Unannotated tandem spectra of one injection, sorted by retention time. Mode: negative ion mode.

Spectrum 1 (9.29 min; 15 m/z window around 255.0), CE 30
255.23 38
230.98 20
214.99 20
202.99 19
188.97 19
158.98 26
130.98 100
120.95 20
117.00 64
102.99 67

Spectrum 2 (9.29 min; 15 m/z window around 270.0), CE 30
160.97 10
159.98 10
158.98 60
146.96 14
132.98 16
131.98 14
130.98 100
114.99 9
102.99 28
61.99 9

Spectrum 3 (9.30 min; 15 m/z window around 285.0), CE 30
283.26 29
252.98 24
224.98 14
174.95 94
160.98 14
158.98 32
146.96 100
132.98 20
130.98 63
118.96 16

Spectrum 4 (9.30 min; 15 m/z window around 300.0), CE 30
297.15 6
174.96 72
146.96 100
118.96 17
61.99 4

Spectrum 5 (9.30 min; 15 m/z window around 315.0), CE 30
312.17 22
311.17 100
234.94 8
184.02 8
183.01 61
174.95 19
150.95 9
146.96 30
132.98 8
61.99 9

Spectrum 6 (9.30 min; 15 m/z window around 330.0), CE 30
327.31 7
327.18 6
326.19 22
325.18 100
308.96 7
184.02 6
183.01 70
166.99 31
146.96 8
68.99 62

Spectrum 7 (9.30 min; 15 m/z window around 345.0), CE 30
343.30 16
340.20 23
339.20 100
183.01 78
174.96 13
146.96 24
132.98 15
130.98 34
102.99 17
87.01 15

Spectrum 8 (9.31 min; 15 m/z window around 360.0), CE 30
338.95 64
310.96 28
234.94 45
209.00 50
181.00 39
174.96 76
158.98 33
146.96 100
132.98 36
130.98 63

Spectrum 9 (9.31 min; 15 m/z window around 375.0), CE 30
341.22 20
313.22 18
304.92 15
255.23 13
216.97 15
174.96 78
158.98 13
146.96 100
130.98 36
102.99 22

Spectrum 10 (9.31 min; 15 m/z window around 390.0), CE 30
369.25 24
341.25 27
232.95 24
174.95 38
158.98 50
146.96 55
132.98 28
130.98 100
117.00 23
102.99 48

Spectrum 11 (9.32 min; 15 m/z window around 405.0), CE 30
288.94 22
274.96 13
174.95 100
160.98 20
158.98 47
146.96 88
132.98 18
131.98 11
130.98 69
102.99 19

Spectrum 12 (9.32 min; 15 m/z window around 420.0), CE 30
304.91 15
276.92 9
248.92 7
174.95 97
160.98 10
158.98 11
146.96 100
132.98 10
130.98 21
118.96 8

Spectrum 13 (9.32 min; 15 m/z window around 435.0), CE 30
350.89 4
304.91 21
234.94 5
220.93 5
174.96 100
146.96 92
130.98 7
118.96 7
87.01 4
57.03 4

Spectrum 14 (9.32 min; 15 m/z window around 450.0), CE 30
338.95 38
264.90 28
234.94 47
174.95 82
158.98 26
146.96 96
130.98 100
102.99 40
87.01 32
57.03 26

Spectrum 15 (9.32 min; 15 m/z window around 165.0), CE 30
132.98 26
131.98 17
130.98 100
118.96 6
104.98 18
103.99 13
102.99 91
86.99 13
68.99 79

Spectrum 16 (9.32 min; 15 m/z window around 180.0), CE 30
174.95 6
146.96 100
118.96 57

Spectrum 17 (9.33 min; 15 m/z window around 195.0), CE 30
182.98 31
181.00 29
168.96 100
160.98 36
154.95 22
152.97 23
150.99 46
132.98 43
123.01 17
61.99 31

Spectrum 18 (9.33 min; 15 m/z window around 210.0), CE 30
204.03 24
200.99 11
197.99 37
196.99 13
184.97 11
183.98 13
182.98 100
180.97 18
168.96 74
144.01 35

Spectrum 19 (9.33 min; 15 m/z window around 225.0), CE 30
197.99 12
196.99 100
194.98 46
180.96 31
166.98 31
158.98 20
152.97 27
132.98 19
130.98 34
112.98 11

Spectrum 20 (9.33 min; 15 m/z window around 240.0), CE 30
210.99 17
210.00 21
209.00 100
181.00 66
174.96 28
150.99 62
146.96 35
132.98 41
130.98 19
102.99 18

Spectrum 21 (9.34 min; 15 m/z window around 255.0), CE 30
255.23 35
230.98 17
214.99 18
202.99 15
188.97 16
158.98 23
130.98 100
120.95 16
117.00 51
102.99 64

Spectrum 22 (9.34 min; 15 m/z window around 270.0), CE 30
174.95 10
160.97 14
159.98 10
158.98 65
146.96 13
132.98 20
131.98 16
130.98 100
102.99 28
61.99 9

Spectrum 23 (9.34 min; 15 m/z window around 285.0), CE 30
283.26 21
252.98 21
224.98 12
174.95 79
158.98 27
146.96 100
132.98 16
130.98 53
118.96 13
102.99 15

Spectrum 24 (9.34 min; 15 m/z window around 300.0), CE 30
297.15 6
174.95 73
146.96 100
118.96 13

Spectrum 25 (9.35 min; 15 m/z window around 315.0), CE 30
313.17 7
312.17 21
311.17 100
234.94 8
184.02 7
183.01 54
174.96 19
150.95 7
146.96 32
61.99 7

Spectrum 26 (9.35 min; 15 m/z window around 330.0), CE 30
327.31 9
326.19 22
325.18 100
308.96 6
184.02 10
183.01 64
166.99 30
146.96 7
87.01 8
68.99 60

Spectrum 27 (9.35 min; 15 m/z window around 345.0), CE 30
343.30 23
340.20 28
339.20 100
183.01 70
146.96 22
132.98 17
130.98 31
102.99 18
87.01 15
57.03 13

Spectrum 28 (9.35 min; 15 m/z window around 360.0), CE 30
338.96 41
310.96 27
234.94 41
209.00 46
181.00 36
174.95 70
158.98 30
146.96 100
132.98 32
130.98 51

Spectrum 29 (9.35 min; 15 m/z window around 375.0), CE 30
341.22 18
313.22 19
304.92 12
255.23 14
220.93 12
216.97 17
174.96 75
146.96 100
130.98 35
102.99 23

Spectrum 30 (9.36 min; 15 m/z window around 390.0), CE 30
369.25 29
341.25 22
174.96 39
160.98 23
158.98 52
146.96 63
132.98 32
130.98 100
117.00 20
102.99 53

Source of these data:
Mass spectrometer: Thermo Q Exactive Orbitrap
Preparation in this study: His6-tagged bait purified on Ni-NTA magnetic beads, size-exclusion cleanup, ligands released in 80% methanol; C18 reversed-phase LC, Q Exactive Orbitrap, positive and negative full MS 50-1000 m/z at 70,000 resolution.
Method: negative ion mode, C18 reversed phase
Run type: standard
Material: small molecule standard mixes
This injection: sample source: standards (STD); chromatography: Reversed phase; Thermo Hypersil GOLD aQ C18 (100 x 2.1mm,1.9um)
Project: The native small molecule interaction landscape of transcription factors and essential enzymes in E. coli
